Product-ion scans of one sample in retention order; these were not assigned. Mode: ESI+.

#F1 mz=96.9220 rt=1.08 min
medium at m/z 79.0370.
very strong at m/z 78.0338.

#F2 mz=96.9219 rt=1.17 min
weak at m/z 79.0049.
medium at m/z 79.0370.
very strong at m/z 78.0338.

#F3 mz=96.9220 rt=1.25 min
weak at m/z 60.9700.
medium at m/z 79.0371 94.9484.
very strong at m/z 78.0338.

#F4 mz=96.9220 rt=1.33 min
medium at m/z 53.9457 78.0727 79.0371.
very strong at m/z 78.0338.

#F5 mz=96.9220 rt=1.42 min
medium at m/z 50.9769 79.0371.
very strong at m/z 78.0338.

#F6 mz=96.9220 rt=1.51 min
medium at m/z 58.9101 69.0447 79.0370.
very strong at m/z 78.0338.

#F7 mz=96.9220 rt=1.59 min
medium at m/z 52.8907 55.4639 57.4927 59.2418 61.3109 66.5720 74.5300 79.8144.
very strong at m/z 78.0338.

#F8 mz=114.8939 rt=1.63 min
strong at m/z 69.0698 74.0963.
very strong at m/z 72.0806 79.0540 96.0805.

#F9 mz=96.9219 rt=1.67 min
medium at m/z 79.0371 92.0336.
very strong at m/z 78.0338.

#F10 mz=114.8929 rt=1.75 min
strong at m/z 52.9776 79.0565 81.1006 86.0964 95.0490 96.1149 97.0646 110.9672 112.9880.
very strong at m/z 72.0807 74.0963 79.0541 96.0806.

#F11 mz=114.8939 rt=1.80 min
strong at m/z 69.0698 72.0807 74.0962 92.8907 114.8927.
very strong at m/z 79.0541 96.0806.

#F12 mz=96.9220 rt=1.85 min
medium at m/z 61.9013 79.0372.
very strong at m/z 78.0338.

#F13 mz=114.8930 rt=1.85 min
strong at m/z 105.0038.
very strong at m/z 72.0806 79.0541 96.0807.

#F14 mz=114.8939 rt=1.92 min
strong at m/z 58.0561 69.0698 78.0323 97.9448 110.9647.
very strong at m/z 72.0807 79.0540 96.0807.

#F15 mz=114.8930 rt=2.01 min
strong at m/z 67.9979 74.0963 109.0223.
very strong at m/z 72.0806 79.0541 96.0807.

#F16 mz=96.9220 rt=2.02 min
very strong at m/z 78.0339.

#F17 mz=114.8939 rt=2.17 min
strong at m/z 78.9687 95.0564 105.8880.
very strong at m/z 70.0651 72.0806 79.0540 96.0807.

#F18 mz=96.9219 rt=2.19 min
medium at m/z 63.0141.
very strong at m/z 78.0337.

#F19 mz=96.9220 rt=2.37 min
very strong at m/z 78.0338.

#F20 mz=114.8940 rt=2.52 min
strong at m/z 69.0698 70.0650 74.0963 97.0840.
very strong at m/z 72.0807 79.0541 96.0807.

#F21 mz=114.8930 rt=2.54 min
strong at m/z 69.0698 72.0807 74.0963 102.0767 114.8927.
very strong at m/z 79.0540 96.0805.

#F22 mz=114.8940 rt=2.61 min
strong at m/z 51.9808 55.0351 70.0651 74.0598 74.0963 89.1232 97.0645.
very strong at m/z 69.0698 72.0806 79.0540 96.0806.

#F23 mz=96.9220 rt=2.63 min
medium at m/z 59.9642 65.0946 80.1029.
very strong at m/z 78.0338.

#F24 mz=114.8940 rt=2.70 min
strong at m/z 70.0651 74.0963 92.0435 96.0806 114.8927.
very strong at m/z 72.0806 79.0541.

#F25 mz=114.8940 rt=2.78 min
strong at m/z 67.0669 69.0698 73.0722 74.0962.
very strong at m/z 72.0806 79.0541 96.0805.

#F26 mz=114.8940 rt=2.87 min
strong at m/z 53.0381 69.0699 74.0963 75.0226 96.0806 105.0290.
very strong at m/z 72.0807 79.0541.

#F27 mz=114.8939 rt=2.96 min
strong at m/z 69.0697 96.0807.
very strong at m/z 72.0806 79.0541.

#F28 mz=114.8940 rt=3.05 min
strong at m/z 68.0973 69.0697 74.0963 92.0348 97.0644.
very strong at m/z 72.0806 79.0541 96.0805.

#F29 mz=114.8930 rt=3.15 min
strong at m/z 69.0698 74.0599 103.9080 114.8926.
very strong at m/z 72.0806 79.0539 96.0805.

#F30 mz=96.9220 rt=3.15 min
medium at m/z 53.9408.
very strong at m/z 78.0338.

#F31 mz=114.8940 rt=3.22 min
strong at m/z 67.0309 69.0698.
very strong at m/z 72.0807 79.0542 96.0806.

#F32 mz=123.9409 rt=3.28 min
strong at m/z 81.9195 112.0391.
very strong at m/z 83.0602.

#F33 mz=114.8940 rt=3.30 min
strong at m/z 69.0698 91.0572.
very strong at m/z 72.0806 79.0541 96.0805.

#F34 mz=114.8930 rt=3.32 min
strong at m/z 62.0068 69.0697 74.0964 79.0037 97.0645.
very strong at m/z 72.0806 79.0540 96.0805.

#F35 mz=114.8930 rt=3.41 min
strong at m/z 67.0466 69.0698 96.0807.
very strong at m/z 72.0806 79.0541.

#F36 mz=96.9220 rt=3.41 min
medium at m/z 72.9006.
strong at m/z 63.0698.
very strong at m/z 78.0337.

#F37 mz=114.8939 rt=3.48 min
strong at m/z 57.9372 64.0814 69.0698 74.0963 91.0571 91.9043 97.0648 114.8924.
very strong at m/z 72.0807 79.0540 96.0806.

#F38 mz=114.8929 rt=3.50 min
strong at m/z 69.0698 70.0648 80.0575 84.0807 88.8785 96.0807.
very strong at m/z 72.0807 79.0540.

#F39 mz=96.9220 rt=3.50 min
very strong at m/z 78.0338.

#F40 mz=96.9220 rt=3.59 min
strong at m/z 67.9873 86.0408.
very strong at m/z 78.0336.

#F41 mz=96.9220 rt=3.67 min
strong at m/z 68.9305 80.0766 85.0690.
very strong at m/z 78.0337.

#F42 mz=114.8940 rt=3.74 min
strong at m/z 69.0698 74.0964 80.0575 91.0572 97.0647.
very strong at m/z 72.0807 79.0540 96.0808.

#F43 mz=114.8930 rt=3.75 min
strong at m/z 51.9640 62.9669 97.0765.
very strong at m/z 72.0806 79.0540 96.0808.

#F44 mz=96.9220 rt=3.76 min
strong at m/z 63.9566 65.9421.
very strong at m/z 78.0337.

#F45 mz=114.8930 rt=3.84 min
strong at m/z 51.9364 69.0697 70.0736 91.0336 96.0805 114.8926.
very strong at m/z 72.0806 79.0541.

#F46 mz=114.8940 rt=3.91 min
strong at m/z 92.9652 97.0645.
very strong at m/z 72.0807 79.0540 96.0806.

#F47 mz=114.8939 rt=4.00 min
strong at m/z 69.0699 70.0650 79.0565 96.0805 114.8930.
very strong at m/z 72.0807 79.0541.

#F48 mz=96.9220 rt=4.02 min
very strong at m/z 78.0336.

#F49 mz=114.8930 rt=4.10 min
strong at m/z 69.0699 74.0599 96.0807.
very strong at m/z 72.0807 79.0542.

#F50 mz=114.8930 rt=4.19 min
strong at m/z 67.0231 72.0165 74.0963.
very strong at m/z 72.0806 79.0540 96.0806.

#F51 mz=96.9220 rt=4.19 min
medium at m/z 50.9788 85.1220.
strong at m/z 79.0371.
very strong at m/z 78.0336.

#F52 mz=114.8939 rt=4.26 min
strong at m/z 67.0883 97.0840.
very strong at m/z 72.0806 79.0540 96.0805.

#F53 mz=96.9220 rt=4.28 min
strong at m/z 86.0023.
very strong at m/z 78.0336.

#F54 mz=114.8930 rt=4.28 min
strong at m/z 69.0698 74.0963 97.0645.
very strong at m/z 72.0806 79.0541 96.0806.

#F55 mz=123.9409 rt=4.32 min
strong at m/z 55.9422 88.9991 107.0602.
very strong at m/z 83.0602.

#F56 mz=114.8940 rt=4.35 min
strong at m/z 69.0697 96.0806 105.1119 114.8928.
very strong at m/z 72.0806 79.0541.

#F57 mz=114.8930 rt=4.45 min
strong at m/z 58.0166 58.9645 69.0699 72.0808 82.9325.
very strong at m/z 79.0541 96.0807.

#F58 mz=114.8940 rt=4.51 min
very strong at m/z 69.0698 72.0807 79.0540 96.0806.

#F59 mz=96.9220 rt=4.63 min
strong at m/z 54.9987 85.0937.
very strong at m/z 78.0337.

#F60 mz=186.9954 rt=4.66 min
medium at m/z 51.0244 182.9980.
very strong at m/z 104.9921.

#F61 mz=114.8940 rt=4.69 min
strong at m/z 61.8923 69.0698 80.0573 93.8711 112.1143.
very strong at m/z 72.0807 79.0540 96.0807.

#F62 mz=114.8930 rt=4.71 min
strong at m/z 71.0375 74.0600 98.9329 114.8924.
very strong at m/z 72.0807 79.0540 96.0806.

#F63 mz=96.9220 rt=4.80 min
strong at m/z 87.0597.
very strong at m/z 78.0337.

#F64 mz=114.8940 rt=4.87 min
strong at m/z 67.0292 69.0698 96.0805.
very strong at m/z 72.0806 79.0540.

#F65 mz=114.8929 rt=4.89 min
strong at m/z 69.0698 71.0289 74.0964 78.9018.
very strong at m/z 72.0805 79.0540 96.0807.

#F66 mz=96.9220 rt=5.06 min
strong at m/z 72.9627.
very strong at m/z 78.0336.

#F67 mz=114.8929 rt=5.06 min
strong at m/z 55.0152 69.0697 73.9533 74.9994 97.0647 107.1008.
very strong at m/z 72.0806 79.0540 96.0806.

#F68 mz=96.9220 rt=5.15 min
strong at m/z 50.9783 57.8966.
very strong at m/z 78.0336.

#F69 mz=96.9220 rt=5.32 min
strong at m/z 63.8962.
very strong at m/z 78.0338.

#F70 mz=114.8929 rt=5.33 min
strong at m/z 69.0697 96.0807.
very strong at m/z 72.0806 79.0540.

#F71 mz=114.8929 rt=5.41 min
strong at m/z 50.9749 57.9153 61.9061 69.0699 96.0807 97.0645.
very strong at m/z 72.0806 79.0540.

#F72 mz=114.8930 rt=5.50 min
strong at m/z 63.0864 69.0698 94.0353 99.0229.
very strong at m/z 72.0806 79.0540 96.0806.

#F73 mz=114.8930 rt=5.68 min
strong at m/z 58.9591 64.0730 69.0699 77.8884 96.0806 108.0263.
very strong at m/z 72.0806 79.0541.

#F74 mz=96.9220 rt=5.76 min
very strong at m/z 78.0337.

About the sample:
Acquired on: Thermo Fusion
Material: metabolite standards
Method: positive ion mode
Run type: standard
Project: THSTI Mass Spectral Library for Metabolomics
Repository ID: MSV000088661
